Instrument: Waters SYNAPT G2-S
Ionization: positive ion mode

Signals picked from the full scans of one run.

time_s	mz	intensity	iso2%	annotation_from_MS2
128	133.0762	3.9e4	-
128	118.0652	3.4e4	-
128	321.1507	2.0e4	-
128	170.0599	1.5e4	-
128	276.1571	1.2e4	-
128	291.1624	8.9e3	-
128	143.0727	8.6e3	-
128	132.0803	6.0e3	-
128	303.1407	4.9e3	-
128	130.0649	4.2e3	-
128	157.0838	4.0e3	-
128	160.0755	3.1e3	-
128	187.0953	2.1e3	-
131	305.1560	3.7e5	-
131	195.0358	3.8e4	-
131	316.2107	1.5e4	-
131	116.9681	1.2e4	-
131	133.0859	9.1e3	-
131	193.1377	4.1e3	-
131	263.1378	3.7e3	-
131	231.1195	3.3e3	-
131	132.1018	2.6e3	-
136	349.1818	3.1e5	-
136	301.1181	2.5e4	-
136	327.2001	2.5e4	-
136	177.1119	5.7e3	-
136	205.0908	4.1e3	-
139	275.1458	5.6e3	-
139	245.1356	2.1e3	-
148	437.2335	1.4e5	-
148	179.0636	9.0e4	-
148	415.2514	1.5e4	-
148	416.2255	7.9e3	-
148	215.1250	7.4e3	-
148	163.0323	3.4e3	-
148	497.2544	3.0e3	-
151	347.1662	4.8e3	-
156	481.2596	2.4e5	-
156	459.2777	2.3e4	-
156	170.0962	3.1e3	-
160	363.1975	8.2e3	-
160	391.1923	2.5e3	-
168	525.2850	3.8e5	-
168	503.3034	3.8e4	-
168	225.1098	2.3e3	-
173	435.2177	4.0e3	-
173	539.2623	3.0e3	-
176	296.1508	4.2e4	-
176	547.3289	3.2e4	-
176	196.0937	4.4e3	-
180	569.3111	2.9e5	-
180	316.2111	6.9e3	-
184	250.1535	1.2e4	-
184	583.2900	4.0e3	-
188	479.2430	2.8e3	-
188	158.1170	2.3e3	-
193	613.3372	2.6e5	-
193	318.1638	2.0e5	-
193	481.2595	5.3e3	-
193	437.2329	3.4e3	-
196	216.1227	2.1e3	-
204	340.1763	1.2e5	-
204	657.3622	7.7e4	7
204	329.1846	4.3e3	-
204	525.2837	4.3e3	-
204	337.1683	3.9e3	-
204	523.2688	2.5e3	-
204	569.3092	2.0e3	-
208	149.0709	3.7e4	-	C8H9N2O+
213	239.0882	3.8e3	-
216	273.1665	4.0e3	-
221	165.0480	8.3e4	-	C8H9N2S+
221	189.0478	3.8e3	-
221	229.1403	3.0e3	-
224	567.2953	3.2e3	-
224	164.0400	2.9e3	-
229	362.1899	1.7e5	-
229	701.3891	6.2e4	-
229	351.1988	1.1e4	-
229	525.2848	5.5e3	-
229	569.3114	5.1e3	-
229	205.0792	4.8e3	-
229	133.0858	3.3e3	-
229	340.2076	2.7e3	-
229	166.0895	2.3e3	-
229	188.1028	2.3e3	-
229	177.1119	2.0e3	-
241	369.1798	2.6e3	-
249	611.3213	3.0e3	-
249	210.1154	2.2e3	-
249	189.0482	2.1e3	-
253	384.2026	1.1e5	-
253	745.4153	2.4e4	-
253	613.3352	2.6e3	-
253	392.6910	2.3e3	-
257	185.1147	6.0e3	-
257	755.3645	2.1e3	-
264	179.0634	5.6e3	-
269	236.9382	3.2e3	-
272	126.9715	2.5e3	-
281	167.9170	3.3e3	-
285	406.2155	1.7e5	-
285	613.3370	4.2e3	-
285	133.0860	3.6e3	-
285	188.1030	2.7e3	-
285	210.1148	2.1e3	-
297	250.8993	2.8e3	-
297	192.9482	2.3e3	-
301	137.9875	1.0e4	-
301	413.2057	2.4e3	-
301	117.9348	2.1e3	-
309	229.1404	1.5e4	-
309	208.9434	4.2e3	-
309	191.9399	3.0e3	-
314	245.8938	3.9e3	-
314	158.9613	2.1e3	-
317	203.0635	9.1e3	-
321	428.2280	1.4e5	-
321	417.2370	2.1e4	-
321	190.9329	9.4e3	-
321	425.7503	6.4e3	-
321	613.3354	3.1e3	-
321	414.7596	2.6e3	-
321	701.3870	2.4e3	-
321	210.1153	2.1e3	-
321	569.3120	2.0e3	-
329	268.9096	8.0e3	-
329	141.9586	2.0e3	-
333	195.9117	1.0e4	-
333	218.9277	3.3e3	-
333	755.3646	2.9e3	-
333	755.1183	2.3e3	-
337	113.9636	1.2e4	-
342	233.0781	7.0e3	-
342	290.8572	2.2e3	-
349	331.2086	2.3e3	-
349	569.3105	2.1e3	-
357	383.1947	5.1e3	-
357	715.1959	3.6e3	-
362	405.2075	8.1e3	-
365	203.0632	9.7e3	-
365	657.3609	3.7e3	-
365	701.3866	2.6e3	-
365	787.4225	2.1e3	-
370	133.0856	4.0e3	-
370	745.4155	3.5e3	-
370	177.1118	3.4e3	-
370	789.4395	3.1e3	-
370	221.1378	2.9e3	-
370	254.1420	2.6e3	-
374	847.9152	2.3e3	-
374	232.1286	2.1e3	-
386	756.5488	3.3e3	-
391	780.5477	4.7e3	-
391	788.5129	2.4e3	-
395	516.2955	1.8e4	-
395	828.5461	1.1e4	-
395	250.6100	1.0e4	-
395	804.5463	3.3e3	-
395	833.5825	2.5e3	-
400	480.2751	4.0e5	7
400	462.2646	1.9e5	-
400	538.2774	1.9e5	9
400	498.2854	9.9e4	-
400	554.2427	6.2e4	-
400	560.2592	4.6e4	-
400	337.2513	2.5e4	-
400	569.2077	2.3e4	-
400	572.2147	2.3e4	43
400	520.2667	2.0e4	-
400	355.2615	1.4e4	-
400	502.2566	1.1e4	-
400	450.2651	9.8e3	-
400	126.0220	7.1e3	-
400	319.2407	6.6e3	-
400	518.2225	6.2e3	-
400	551.1953	5.5e3	-
400	813.3900	3.8e3	-
400	796.4212	3.0e3	-
407	496.2697	8.2e4	-
407	536.2617	5.6e4	-
407	478.2595	2.8e4	-
407	514.2803	2.0e4	-
407	558.2439	1.7e4	-
407	460.2489	1.4e4	-
407	335.2356	6.2e3	-
412	552.2277	1.5e4	-
412	567.1914	4.7e3	-
412	503.2955	3.3e3	-
412	525.2796	1.9e3	-
416	518.2509	1.4e4	-
416	513.3148	1.2e4	-
416	455.2191	4.2e3	-
416	538.2474	2.1e3	-
420	213.1456	1.9e4	-
420	499.2463	4.4e3	-
420	165.0477	3.8e3	-
420	373.2536	3.3e3	-
424	461.2878	3.2e4	-
429	489.3177	7.6e4	7
